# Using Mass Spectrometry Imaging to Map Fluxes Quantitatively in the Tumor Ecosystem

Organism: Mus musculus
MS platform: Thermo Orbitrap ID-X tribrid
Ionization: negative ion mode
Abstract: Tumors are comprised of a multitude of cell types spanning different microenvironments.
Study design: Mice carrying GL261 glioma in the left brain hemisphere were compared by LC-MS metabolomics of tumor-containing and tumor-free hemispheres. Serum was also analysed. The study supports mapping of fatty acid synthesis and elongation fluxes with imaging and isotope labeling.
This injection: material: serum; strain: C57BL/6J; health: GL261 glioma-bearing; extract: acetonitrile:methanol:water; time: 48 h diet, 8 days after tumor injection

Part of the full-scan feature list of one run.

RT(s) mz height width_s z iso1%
269 130.088 1.5e6 8 - -
269 205.059 2.0e5 10 - -
271 130.088 9.9e5 8 - -
271 94.981 9.9e5 8 - -
271 92.035 6.9e5 8 - -
271 135.972 4.9e5 11 - -
271 89.025 4.4e5 8 - -
271 163.062 3.3e5 15 1 1
271 112.986 3.1e5 13 - -
271 162.984 2.1e5 11 - -
271 96.970 1.9e5 8 - -
275 94.981 9.0e5 11 - -
275 135.972 4.5e5 23 - -
275 134.866 3.6e5 8 - -
275 132.868 3.6e5 25 - -
279 232.926 1.9e5 30 1 3
281 208.936 1.2e6 32 - -
281 148.044 7.8e5 11 1 1
281 210.933 4.8e5 30 - -
281 112.986 4.2e5 8 - -
281 184.021 2.7e5 11 1 3
283 203.083 1.5e6 13 - -
283 92.035 7.6e5 34 - -
283 89.025 5.0e5 34 - -
283 134.866 4.0e5 8 - -
283 226.998 3.7e5 21 - -
283 96.970 3.1e5 34 - -
283 152.997 2.3e5 13 1 2
283 78.959 1.5e5 19 - -
286 112.986 5.6e5 8 - -
286 243.063 3.7e5 10 1 2
288 76.970 2.3e5 8 - -
290 203.083 3.2e6 13 1 12
290 94.981 9.7e5 21 - -
290 239.060 9.3e5 13 1 5
290 116.051 1.9e5 13 1 2
296 132.868 3.5e5 17 - -
296 139.044 2.5e5 15 - -
296 92.928 1.5e5 38 - -
298 112.986 8.7e5 15 1 0
